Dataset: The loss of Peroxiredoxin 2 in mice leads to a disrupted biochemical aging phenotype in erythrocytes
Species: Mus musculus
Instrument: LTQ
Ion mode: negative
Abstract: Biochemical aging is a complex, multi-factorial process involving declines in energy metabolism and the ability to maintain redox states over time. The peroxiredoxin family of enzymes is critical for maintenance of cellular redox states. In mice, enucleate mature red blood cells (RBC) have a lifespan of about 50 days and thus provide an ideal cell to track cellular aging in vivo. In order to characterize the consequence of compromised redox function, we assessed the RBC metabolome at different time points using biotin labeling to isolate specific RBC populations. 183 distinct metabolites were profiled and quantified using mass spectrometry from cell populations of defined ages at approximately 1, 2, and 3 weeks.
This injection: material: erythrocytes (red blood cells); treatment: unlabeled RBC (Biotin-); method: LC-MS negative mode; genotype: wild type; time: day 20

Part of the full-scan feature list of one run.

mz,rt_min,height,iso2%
137.1,5.65,1.2e4,-
326.6,5.65,1.1e4,-
507.6,5.65,1.0e4,-
394.8,5.65,9.2e3,-
600.2,5.65,8.6e3,-
817.5,5.65,7.9e3,-
424.4,5.65,7.0e3,-
193.2,5.65,6.4e3,-
465.4,5.65,5.6e3,-
247.3,5.65,4.8e3,-
940.0,5.65,4.3e3,-
581.9,5.65,3.4e3,-
367.4,5.66,1.1e4,-
307.4,5.66,7.0e3,-
494.5,5.66,6.4e3,-
612.5,5.66,6.3e3,-
925.4,5.66,5.6e3,-
847.5,5.67,1.2e4,-
629.2,5.67,1.1e4,-
353.5,5.67,9.9e3,-
887.8,5.67,9.1e3,-
371.1,5.67,7.1e3,-
140.2,5.67,4.2e3,-
449.4,5.67,3.5e3,-
695.5,5.67,3.3e3,-
892.4,5.67,2.3e3,-
406.2,5.67,1.1e4,-
327.4,5.67,9.0e3,-
222.3,5.67,9.0e3,-
287.0,5.67,8.4e3,-
731.6,5.67,8.3e3,-
506.7,5.67,8.2e3,-
846.2,5.67,8.0e3,-
303.4,5.67,7.6e3,-
729.7,5.67,6.0e3,-
401.2,5.67,5.8e3,-
358.4,5.67,4.4e3,-
292.3,5.67,3.8e3,-
688.7,5.67,3.8e3,-
390.6,5.67,3.8e3,-
890.1,5.67,3.3e3,-
951.6,5.67,2.8e3,-
709.0,5.67,2.0e3,-
569.9,5.68,7.5e3,-
372.4,5.68,7.4e3,-
862.4,5.68,6.9e3,-
721.8,5.68,6.7e3,-
692.8,5.68,4.5e3,-
896.2,5.68,4.3e3,-
806.2,5.68,4.0e3,-
905.7,5.68,3.6e3,-
384.3,5.68,3.0e3,-
793.3,5.68,2.9e3,-
753.5,5.68,2.9e3,-
650.8,5.69,7.5e3,-
410.5,5.69,6.8e3,-
411.3,5.69,4.9e3,-
203.1,5.69,4.5e3,-
878.9,5.69,4.2e3,-
805.5,5.69,3.9e3,-
902.6,5.69,3.4e3,-
563.6,5.69,3.1e3,-
442.5,5.69,8.2e3,-
168.2,5.69,6.8e3,-
440.7,5.69,5.9e3,-
732.8,5.69,5.2e3,-
302.4,5.69,4.6e3,-
208.2,5.69,3.7e3,-
677.1,5.69,2.9e3,-
396.2,5.69,2.8e3,-
515.6,5.70,1.3e4,-
295.3,5.70,8.0e3,-
357.0,5.70,5.6e3,-
263.3,5.70,4.0e3,-
472.6,5.70,3.9e3,-
433.4,5.70,3.4e3,-
522.7,5.70,3.4e3,-
745.7,5.70,2.6e3,-
216.4,5.70,2.6e3,-
614.7,5.70,2.5e3,-
904.7,5.71,4.0e3,-
217.2,5.71,3.8e3,-
795.2,5.71,1.2e4,-
402.3,5.71,1.2e4,-
420.4,5.71,9.0e3,-
458.2,5.71,6.4e3,-
650.6,5.71,5.6e3,-
287.4,5.71,5.2e3,-
827.3,5.71,4.0e3,-
328.4,5.71,3.9e3,-
678.5,5.71,3.2e3,-
391.6,5.71,3.1e3,-
697.6,5.71,2.8e3,-
354.8,5.72,1.1e4,-
495.3,5.72,7.3e3,-
212.2,5.72,6.1e3,-
467.3,5.72,5.1e3,-
455.4,5.72,4.8e3,-
386.3,5.72,4.6e3,-
606.7,5.72,4.1e3,-
